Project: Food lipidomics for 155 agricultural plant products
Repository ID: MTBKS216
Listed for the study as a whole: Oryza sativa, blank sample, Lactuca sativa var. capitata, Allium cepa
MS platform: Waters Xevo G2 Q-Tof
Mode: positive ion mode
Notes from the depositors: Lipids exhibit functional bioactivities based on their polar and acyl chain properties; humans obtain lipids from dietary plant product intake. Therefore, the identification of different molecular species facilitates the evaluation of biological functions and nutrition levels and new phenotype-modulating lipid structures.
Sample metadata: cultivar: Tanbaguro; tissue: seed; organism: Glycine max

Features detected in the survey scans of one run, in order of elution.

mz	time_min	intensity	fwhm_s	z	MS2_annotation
758.569	4.21	3.6e6	9	1	PC 34:2, C42H80NO8P [M+H]+
759.861	4.21	7.6e3	5	-
796.585	4.21	7.5e3	16	1
817.624	4.21	2.9e3	10	-
758.255	4.24	3.9e3	10	-
759.338	4.24	3.1e3	7	-
416.364	4.27	4.3e4	6	-
411.360	4.27	5.8e3	12	-
784.583	4.30	2.2e6	8	1
716.521	4.30	7.5e5	6	1	PE 34:2, C39H74NO8P [M+H]+
842.641	4.30	9.3e3	10	1
747.570	4.30	2.8e3	10	-
706.536	4.37	9.8e3	10	1
742.536	4.41	2.0e5	8	1	PE 36:3, C41H76NO8P [M+H]+
734.567	4.41	8.0e4	8	1
810.597	4.41	3.2e4	8	1	C46H84NO8P [M+H]+
413.377	4.41	2.3e4	8	-
772.583	4.44	9.2e4	8	1	C43H82NO8P [M+H]+
732.552	4.47	3.0e4	10	1
798.598	4.47	2.6e4	10	-
631.511	4.47	1.3e4	8	-
760.583	4.51	6.2e5	8	1	C42H82NO8P [M+H]+
429.372	4.51	3.7e4	8	-
730.535	4.51	1.2e4	9	-
419.311	4.51	2.2e3	23	-
731.547	4.54	3.4e3	11	-
740.514	4.57	3.7e3	8	-
944.756	4.57	2.7e3	24	-
718.537	4.59	8.7e4	6	1	PE 34:1, C39H76NO8P [M+H]+
787.432	4.61	2.9e3	12	-
786.599	4.65	1.1e6	8	1	C44H85NO8P+
808.579	4.65	1.2e4	8	-
844.652	4.65	8.0e3	13	1
824.557	4.65	3.8e3	8	1
787.378	4.65	2.3e3	12	-
812.614	4.71	4.4e4	8	1	PC 38:3, C46H86NO8P [M+H]+
774.598	4.71	1.1e4	8	1
942.732	4.71	2.6e3	10	-
632.524	4.74	1.8e5	9	1	DG 36:5, C39H66O5 [M+NH4]+
744.552	4.74	9.8e4	8	1
766.532	4.74	5.4e3	10	-
637.480	4.78	1.5e4	8	1
653.452	4.78	9.4e3	7	-
615.498	4.78	9.1e3	7	1
673.538	4.78	8.8e3	9	-
597.488	4.78	5.0e3	5	-
674.555	4.78	4.7e3	8	-
646.531	4.78	3.1e3	10	-
770.577	4.78	2.6e3	9	-
672.519	4.81	6.9e3	6	-
537.534	4.85	2.4e4	6	-
762.601	4.85	7.2e3	6	1
279.159	4.85	2.2e3	22	-
800.613	4.87	2.5e3	10	1
788.615	4.94	1.1e5	8	1	PC 36:1, C44H86NO8P [M+H]+
613.481	4.94	5.8e3	3	1
629.452	4.94	3.7e3	7	1
942.741	4.94	2.7e3	20	1
810.590	4.94	2.5e3	10	-
608.524	4.96	5.6e4	9	1
816.652	4.98	9.8e3	7	1
936.665	4.98	3.3e3	12	-
634.539	5.02	5.9e5	10	1
655.468	5.02	1.4e4	11	1
746.567	5.02	9.6e3	8	-
750.626	5.02	2.9e3	10	1
946.760	5.02	2.8e3	10	1
704.581	5.02	2.2e3	10	-
639.494	5.05	2.6e4	11	1
617.513	5.05	2.2e4	10	1
634.458	5.05	6.8e3	10	-
648.550	5.05	6.3e3	11	-
663.582	5.05	2.4e3	11	-
674.532	5.09	9.7e4	7	-	C41H72NO6+
599.501	5.09	1.9e4	8	-
715.560	5.09	4.9e3	7	-
715.510	5.09	2.2e3	83	-
814.629	5.12	2.2e4	8	1	PC 38:2, C46H88NO8P [M+H]+
798.641	5.17	2.1e3	6	1
1015.744	5.18	5.2e3	4	1
419.315	5.18	3.5e3	172	-
944.751	5.19	6.8e3	7	-
118.087	5.19	6.2e3	151	1
772.585	5.19	4.0e3	6	1
950.678	5.19	3.7e3	7	-
622.542	5.19	2.3e3	6	-
392.288	5.19	2.3e3	73	-
188.957	5.19	2.2e3	3	-
949.708	5.19	2.1e3	6	-
922.710	5.20	2.9e3	9	1
844.606	5.21	4.0e3	9	1
680.478	5.24	2.6e4	6	1	C42H67NO4P+
663.452	5.24	2.5e4	7	1
721.502	5.24	6.4e3	6	1
844.598	5.24	3.9e3	20	1
337.270	5.24	2.3e3	10	-
610.539	5.27	2.9e5	11	1	DG 34:2, C37H68O5 [M+NH4]+
615.494	5.27	2.0e4	9	1
631.469	5.27	1.1e4	9	1
624.552	5.27	5.1e3	9	-
